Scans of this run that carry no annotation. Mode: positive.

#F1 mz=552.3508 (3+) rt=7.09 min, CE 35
139.1442 29.8%, 141.3774 34.5%, 173.4622 57.8%, 177.1121 51.4%, 181.3876 33.7%, 199.1245 59.1%, 217.1009 36.8%, 218.4510 40.0%, 221.1374 91.9%, 317.2782 42.0%, 340.0179 40.7%, 408.3870 42.0%, 535.4561 100.0%, 654.5274 41.3%, 1473.5049 44.4%

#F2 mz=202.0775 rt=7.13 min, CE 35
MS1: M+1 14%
54.0154 2.9%, 65.8901 3.1%, 87.0902 3.0%, 102.0911 3.9%, 134.1016 3.1%, 202.0772 100.0%

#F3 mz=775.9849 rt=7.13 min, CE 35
87.0438 44.4%, 89.0594 75.9%, 111.9070 28.7%, 128.9921 28.2%, 133.0854 100.0%, 165.9843 39.4%, 177.1124 36.9%, 252.9697 39.7%, 255.1434 41.1%, 418.9781 39.8%, 620.2924 42.3%, 749.3062 42.4%

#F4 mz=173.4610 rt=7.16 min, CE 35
51.5985 33.8%, 52.4437 26.2%, 58.0285 58.0%, 82.3647 27.6%, 91.1292 32.3%, 93.2173 30.4%, 114.0910 91.5%, 124.4749 32.5%, 148.6153 29.7%, 173.4650 100.0%

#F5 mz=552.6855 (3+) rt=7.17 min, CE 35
144.3046 33.2%, 161.9662 35.2%, 173.4552 56.8%, 173.4631 100.0%, 177.1126 43.1%, 186.6455 40.0%, 187.1471 45.2%, 211.1599 39.2%, 220.0468 51.1%, 221.1378 57.7%, 255.3073 41.6%, 278.5375 46.6%, 295.7085 49.5%, 304.0434 39.3%, 321.3484 52.5%, 535.4554 84.6%, 558.1396 43.0%, 690.9214 48.7%, 773.2873 47.7%, 1219.1783 48.1%, 1485.6292 50.6%, 1602.6902 52.6%, 1652.0028 52.1%

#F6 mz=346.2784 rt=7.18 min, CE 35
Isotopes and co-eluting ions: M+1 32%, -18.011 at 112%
75.0257 25.9%, 93.0364 100.0%, 117.0729 22.9%, 206.1988 20.1%, 235.9135 18.6%, 253.2753 19.3%, 304.2296 76.3%

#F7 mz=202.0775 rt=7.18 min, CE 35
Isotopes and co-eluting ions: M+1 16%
63.7425 3.5%, 89.5205 3.3%, 151.6704 3.4%, 153.9628 3.2%, 173.4575 6.4%, 177.3687 3.9%, 186.0024 3.3%, 202.0773 100.0%

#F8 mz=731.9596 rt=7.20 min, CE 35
87.0442 26.6%, 89.0572 21.9%, 89.0600 100.0%, 116.0426 21.3%, 133.0865 66.8%, 177.1124 26.1%, 273.7309 25.7%, 280.1851 20.9%, 714.8663 24.6%

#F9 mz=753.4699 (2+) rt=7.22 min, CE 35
133.0855 66.7%, 139.4414 40.4%, 142.2759 46.9%, 147.3344 39.2%, 147.3438 59.5%, 147.3528 100.0%, 147.3624 88.3%, 147.3805 64.8%, 150.1294 43.5%, 151.3845 40.7%, 151.4643 44.6%, 151.9170 39.1%, 173.0956 49.2%, 173.4622 81.3%, 176.6362 48.4%, 258.3617 48.2%, 272.2596 58.4%, 282.0025 54.2%, 327.8582 48.7%, 354.3870 47.9%, 748.0282 58.8%, 1305.4196 56.7%, 1327.9161 50.2%, 1424.4100 67.7%

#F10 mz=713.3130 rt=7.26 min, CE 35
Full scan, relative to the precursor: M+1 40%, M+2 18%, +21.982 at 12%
86.0967 3.9%, 89.0598 4.3%, 91.0544 6.7%, 136.0763 100.0%, 165.0553 4.4%, 182.0813 4.9%, 205.0973 5.1%, 223.1088 17.8%, 225.1244 6.4%, 239.1035 4.7%, 308.1246 3.4%, 312.1572 7.4%, 402.1678 5.1%, 429.2164 14.7%, 447.2274 13.9%, 457.2113 9.1%, 475.2228 10.6%, 489.2010 3.6%, 532.2436 11.4%

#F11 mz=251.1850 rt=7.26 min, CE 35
59.0489 100.0%, 83.9998 21.7%, 89.0161 21.1%, 98.9839 51.4%, 101.0122 16.9%, 118.1161 18.0%, 132.1230 19.2%, 170.0094 18.3%, 182.1734 20.9%, 212.2004 19.8%

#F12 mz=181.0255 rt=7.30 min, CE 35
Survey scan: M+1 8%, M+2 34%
62.9289 11.1%, 79.9552 18.9%, 81.8911 7.5%, 119.9030 7.9%, 122.9609 29.3%, 138.0838 7.9%, 139.9875 100.0%, 163.0032 11.4%, 181.0253 16.5%

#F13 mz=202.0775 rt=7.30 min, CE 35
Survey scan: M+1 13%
102.0910 3.0%, 119.8527 3.4%, 175.8152 3.3%, 189.8579 3.0%, 202.0772 100.0%

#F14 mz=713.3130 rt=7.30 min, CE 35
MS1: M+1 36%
86.0966 4.5%, 91.0546 4.8%, 119.0494 3.7%, 136.0763 100.0%, 177.1029 3.1%, 182.0818 5.3%, 188.0717 5.3%, 193.0980 3.1%, 197.1295 5.9%, 205.0974 3.9%, 223.1089 19.7%, 225.1248 6.7%, 239.1034 5.6%, 251.1025 3.3%, 312.1572 9.3%, 402.1687 5.6%, 429.2161 14.4%, 447.2268 16.5%, 457.2116 12.6%, 475.2218 12.1%, 489.2002 4.2%, 532.2437 13.0%

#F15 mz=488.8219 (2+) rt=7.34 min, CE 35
104.4763 46.3%, 104.9929 41.8%, 117.3561 41.1%, 119.8103 47.2%, 125.2978 53.3%, 133.0920 49.1%, 134.6243 46.1%, 140.8207 42.7%, 146.0808 47.0%, 147.3323 67.7%, 147.3428 49.5%, 147.3512 63.4%, 147.3617 100.0%, 147.3713 81.6%, 147.3801 63.3%, 152.7912 46.9%, 156.5177 53.9%, 157.8208 57.8%, 165.9930 54.6%, 171.3203 63.1%, 173.4563 79.9%, 173.4635 91.0%, 188.9834 54.7%, 242.0934 54.7%, 425.2743 76.2%, 448.4810 64.9%, 554.0632 59.5%, 568.2968 70.6%

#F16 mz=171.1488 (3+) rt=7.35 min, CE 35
70.0649 22.4%, 72.0441 23.3%, 75.0101 7.0%, 77.7204 8.6%, 85.1209 7.8%, 86.0597 9.1%, 87.4957 8.3%, 87.5886 7.5%, 103.0569 7.4%, 113.0705 10.7%, 113.1068 17.8%, 114.0908 26.5%, 114.7616 8.7%, 141.0767 100.0%, 142.0606 48.9%, 156.1124 11.9%, 157.6450 7.8%, 173.1281 14.9%, 173.1389 19.3%, 173.4576 65.7%, 323.9504 9.7%, 343.6292 9.9%, 497.0030 7.8%

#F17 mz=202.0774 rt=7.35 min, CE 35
62.0600 3.9%, 72.9841 3.1%, 86.0963 3.7%, 129.1267 3.3%, 140.1683 3.1%, 202.0773 100.0%

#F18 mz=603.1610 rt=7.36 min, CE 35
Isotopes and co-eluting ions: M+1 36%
102.1233 51.3%, 112.0178 54.0%, 121.9106 52.9%, 196.1498 46.0%, 224.2727 50.1%, 246.0081 56.7%, 273.2254 49.9%, 297.0522 60.1%, 324.0695 49.2%, 426.4434 58.1%, 603.1610 100.0%

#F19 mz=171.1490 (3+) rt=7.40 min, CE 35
70.0648 6.5%, 72.0441 17.5%, 86.0597 12.8%, 97.0280 5.4%, 99.0551 5.3%, 113.0706 7.9%, 114.0547 6.5%, 128.0815 7.2%, 139.7398 4.5%, 141.0767 100.0%, 142.0607 28.1%, 163.6191 4.6%, 168.8969 5.0%, 173.1027 9.2%, 173.4567 43.7%, 173.4663 12.5%, 194.5415 4.6%, 196.1818 4.8%, 293.3540 4.6%

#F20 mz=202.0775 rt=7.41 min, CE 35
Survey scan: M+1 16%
54.0443 2.8%, 58.9214 2.5%, 202.0771 100.0%

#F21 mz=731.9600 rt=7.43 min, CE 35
82.0889 30.6%, 89.0600 100.0%, 116.0377 30.9%, 133.0861 79.4%, 157.1479 34.7%, 177.1124 37.5%, 198.2024 30.0%, 321.8923 32.5%, 416.8047 31.6%, 635.2217 34.4%

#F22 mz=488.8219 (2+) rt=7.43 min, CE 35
105.0786 35.1%, 119.0937 35.9%, 119.3013 37.5%, 147.3326 34.8%, 147.3411 70.1%, 147.3504 75.2%, 147.3596 100.0%, 147.3691 66.8%, 147.3787 69.4%, 154.4429 36.3%, 167.6250 39.3%, 169.6103 49.4%, 173.4567 69.6%, 173.4635 50.5%, 198.3566 43.3%, 199.0707 69.1%, 209.4965 42.1%, 219.8413 44.4%, 224.6250 44.1%, 231.8492 45.8%, 270.1075 58.1%, 296.2009 45.0%, 324.6510 51.9%, 369.1766 59.8%, 447.2400 48.8%, 540.2600 47.0%, 547.2577 45.5%, 613.3431 61.4%

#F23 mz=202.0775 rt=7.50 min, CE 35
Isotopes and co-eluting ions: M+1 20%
62.9985 3.7%, 102.0909 3.0%, 160.1989 2.9%, 190.8080 3.2%, 202.0771 100.0%

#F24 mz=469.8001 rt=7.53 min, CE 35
70.0648 100.0%, 77.0150 31.0%, 123.0677 36.7%, 186.1229 43.8%, 206.2432 39.1%, 231.2299 35.7%, 407.7881 66.3%, 424.9469 39.9%

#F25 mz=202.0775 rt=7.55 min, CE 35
52.0044 3.6%, 54.0438 3.5%, 58.0445 3.7%, 60.9852 3.9%, 79.8880 3.6%, 86.0960 11.4%, 94.9598 4.2%, 98.0597 3.5%, 102.0912 4.3%, 143.0809 4.3%, 168.0769 3.5%, 202.0772 100.0%

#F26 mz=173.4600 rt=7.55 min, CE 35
86.0597 100.0%, 108.8548 29.4%, 113.0703 62.0%, 114.0546 51.1%, 128.0815 46.7%, 141.8982 29.5%, 145.9165 29.9%

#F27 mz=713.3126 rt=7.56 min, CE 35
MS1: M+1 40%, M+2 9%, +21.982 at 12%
91.0544 8.1%, 133.0861 9.7%, 136.0762 100.0%, 137.0796 35.8%, 223.1090 22.4%, 224.1124 6.2%, 239.1031 10.2%, 277.3396 7.3%, 314.7035 7.6%, 341.7233 8.0%, 403.1707 14.0%, 429.2159 10.8%, 430.2177 9.4%, 448.2303 18.6%, 457.2108 10.4%, 458.2154 13.6%, 475.2225 7.7%, 476.2248 16.2%, 532.2421 9.4%, 533.2449 16.0%, 637.1948 8.4%, 675.3284 7.1%

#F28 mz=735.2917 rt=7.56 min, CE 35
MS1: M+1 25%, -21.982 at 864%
89.0591 4.0%, 119.0051 4.6%, 132.0133 4.5%, 212.0687 6.2%, 237.9330 6.3%, 292.7987 7.7%, 335.9304 7.1%, 338.0273 7.8%, 444.3874 7.8%, 572.2322 45.1%, 659.1635 6.9%, 735.2951 100.0%

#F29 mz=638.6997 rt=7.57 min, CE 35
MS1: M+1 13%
85.1007 52.6%, 89.0595 99.0%, 99.0999 45.6%, 133.0854 79.3%, 176.9958 34.8%, 177.8318 40.7%, 330.8438 100.0%, 349.0478 43.8%, 406.8701 44.0%, 524.6706 41.3%, 582.3969 43.5%

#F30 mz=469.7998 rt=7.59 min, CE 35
70.0650 100.0%, 98.9507 68.7%, 187.1071 98.8%, 192.8115 65.3%, 236.8223 76.5%, 304.1056 65.1%, 333.8839 72.1%

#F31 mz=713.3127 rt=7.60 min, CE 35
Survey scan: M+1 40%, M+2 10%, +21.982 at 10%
84.9794 10.8%, 89.0600 17.4%, 133.0867 11.2%, 136.0763 100.0%, 137.0741 12.1%, 137.0797 35.7%, 147.9579 12.0%, 225.1240 12.2%, 246.9034 10.4%, 264.1643 9.8%, 343.1402 10.0%, 534.2495 15.9%, 598.2998 13.9%, 624.7654 13.4%

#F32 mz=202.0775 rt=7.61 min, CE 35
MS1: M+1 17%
57.9347 5.2%, 70.0968 3.4%, 76.9078 3.6%, 102.0908 3.9%, 110.9966 3.2%, 114.9556 3.8%, 147.0475 3.4%, 167.1876 3.2%, 202.0773 100.0%

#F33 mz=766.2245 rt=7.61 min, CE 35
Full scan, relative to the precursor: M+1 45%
104.0606 18.0%, 115.0662 22.8%, 130.9675 26.9%, 149.0317 25.7%, 230.2698 31.3%, 245.0031 33.3%, 253.9575 28.3%, 318.8233 40.0%, 512.0995 100.0%, 517.3024 34.4%, 672.7164 31.9%

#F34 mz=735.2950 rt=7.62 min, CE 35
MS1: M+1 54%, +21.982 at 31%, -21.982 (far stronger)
98.9857 2.1%, 153.1602 3.1%, 235.7790 3.3%, 236.8041 3.4%, 250.9215 3.2%, 353.7393 3.4%, 359.3520 3.6%, 385.1042 4.2%, 469.2043 7.7%, 471.1905 4.1%, 474.4041 3.7%, 554.2201 6.0%, 563.2284 3.7%, 572.2311 45.7%, 593.0078 4.2%, 717.2806 4.7%, 735.2946 100.0%

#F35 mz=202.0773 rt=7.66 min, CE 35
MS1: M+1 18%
56.0625 2.9%, 57.9344 4.8%, 68.0001 2.9%, 73.9292 3.6%, 99.9374 2.6%, 114.9560 5.1%, 118.1488 4.0%, 180.9576 3.8%, 202.0772 100.0%

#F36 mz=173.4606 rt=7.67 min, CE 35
70.9894 41.6%, 80.9521 37.3%, 86.0597 100.0%, 113.0706 82.5%, 113.0949 39.2%, 114.0545 44.8%

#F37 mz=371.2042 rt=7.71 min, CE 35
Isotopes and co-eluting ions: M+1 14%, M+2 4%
65.4978 10.5%, 66.6967 9.8%, 66.6990 14.0%, 70.0648 20.8%, 75.2926 13.8%, 97.2875 10.4%, 135.4455 10.5%, 173.4594 100.0%, 308.9843 11.8%, 316.5944 10.8%, 371.2036 17.8%

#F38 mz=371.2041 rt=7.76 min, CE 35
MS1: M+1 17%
69.9374 17.1%, 70.0648 43.6%, 75.8843 14.7%, 89.0595 17.2%, 232.2557 16.9%, 292.7349 14.8%, 299.2950 16.3%, 300.1887 18.6%, 351.7921 18.7%, 371.2038 100.0%

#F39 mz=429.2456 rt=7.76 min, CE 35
70.0648 100.0%, 97.0352 18.0%, 129.0337 19.3%, 197.1056 17.6%, 221.7625 17.1%, 296.1237 93.4%, 302.8320 16.7%, 319.8264 20.0%, 367.1611 78.7%, 396.2875 18.2%

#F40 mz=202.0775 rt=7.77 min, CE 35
67.0487 3.2%, 68.9228 3.2%, 120.0815 3.4%, 164.8552 3.4%, 183.1326 3.1%, 185.1027 4.8%, 202.0771 100.0%

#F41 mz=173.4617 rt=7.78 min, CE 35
77.0901 75.4%, 95.0511 86.2%, 113.0705 100.0%, 114.0547 88.0%

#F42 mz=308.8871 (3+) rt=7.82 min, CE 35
112.8976 10.1%, 114.7121 9.9%, 115.8648 23.6%, 135.8216 11.8%, 144.9379 14.9%, 147.3425 15.3%, 147.3515 24.9%, 147.3609 30.7%, 147.3702 21.2%, 147.3802 14.4%, 158.9014 13.7%, 163.0556 12.2%, 167.8804 16.6%, 173.4614 34.7%, 179.1864 13.5%, 192.5186 14.8%, 205.1005 15.8%, 223.8712 16.8%, 239.8649 18.8%, 257.8761 100.0%, 280.8911 25.0%, 285.8711 72.9%, 328.7256 17.2%

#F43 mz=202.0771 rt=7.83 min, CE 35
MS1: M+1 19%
58.0323 3.0%, 83.0727 3.3%, 98.0449 3.3%, 102.0909 6.6%, 143.8961 3.6%, 153.1835 3.7%, 202.0771 100.0%

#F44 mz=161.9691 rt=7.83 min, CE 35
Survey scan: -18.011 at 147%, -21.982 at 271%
101.0706 100.0%, 109.0146 38.7%, 119.8817 38.0%, 131.1604 50.2%, 133.8804 39.6%

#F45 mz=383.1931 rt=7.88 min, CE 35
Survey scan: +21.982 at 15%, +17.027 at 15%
70.0648 99.4%, 128.1104 29.2%, 132.9166 25.9%, 185.1280 100.0%, 258.0076 31.8%, 288.8420 30.9%, 339.3804 31.7%

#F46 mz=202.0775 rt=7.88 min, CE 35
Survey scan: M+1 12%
66.0514 3.5%, 87.9748 3.5%, 102.0911 6.8%, 202.0773 100.0%

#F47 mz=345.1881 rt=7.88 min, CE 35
172.1077 37.1%, 226.2348 18.1%, 238.1478 19.1%, 277.2128 18.7%, 327.6813 20.1%, 336.9067 19.0%, 345.1882 100.0%

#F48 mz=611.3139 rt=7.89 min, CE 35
89.0595 93.5%, 118.8450 45.3%, 127.0864 56.9%, 133.0856 57.7%, 133.9596 58.3%, 186.1229 89.3%, 199.0710 90.7%, 211.8598 51.7%, 243.1451 60.7%, 270.1076 95.5%, 319.3670 49.2%, 369.1769 100.0%, 416.8395 49.1%

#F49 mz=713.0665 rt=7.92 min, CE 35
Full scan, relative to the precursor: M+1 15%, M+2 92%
87.9455 4.6%, 89.0596 4.8%, 91.0445 4.9%, 92.8911 4.0%, 126.1333 5.5%, 156.1363 4.7%, 177.0443 40.0%, 179.0415 34.8%, 181.0376 8.2%, 200.2424 5.2%, 232.0441 4.5%, 234.0407 5.0%, 283.0516 31.2%, 285.0485 100.0%, 287.0456 47.1%, 289.0421 8.1%, 310.1418 4.6%, 334.2672 4.7%, 338.0522 21.6%, 340.0488 21.7%, 405.1236 5.1%, 561.6962 4.6%

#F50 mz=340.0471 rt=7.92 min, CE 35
67.9570 7.0%, 102.2708 7.0%, 109.1854 6.9%, 113.1564 6.7%, 137.1264 6.3%, 148.7431 6.1%, 173.4590 100.0%, 212.1139 6.9%, 278.5992 7.6%, 278.6660 7.8%

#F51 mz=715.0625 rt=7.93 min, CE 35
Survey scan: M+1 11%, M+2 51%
110.9043 5.4%, 137.9065 4.9%, 177.0443 33.4%, 179.0413 59.0%, 181.0383 20.6%, 232.0440 5.8%, 283.0515 20.9%, 285.0486 100.0%, 287.0457 80.6%, 289.0431 21.1%, 338.0522 19.2%, 340.0498 26.9%, 342.0460 12.8%

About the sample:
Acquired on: Obitrap ID-X Tribrid
Method: HILIC, positive ESI, metabolomics
Run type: pooled QC
Run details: material: Bone
Project: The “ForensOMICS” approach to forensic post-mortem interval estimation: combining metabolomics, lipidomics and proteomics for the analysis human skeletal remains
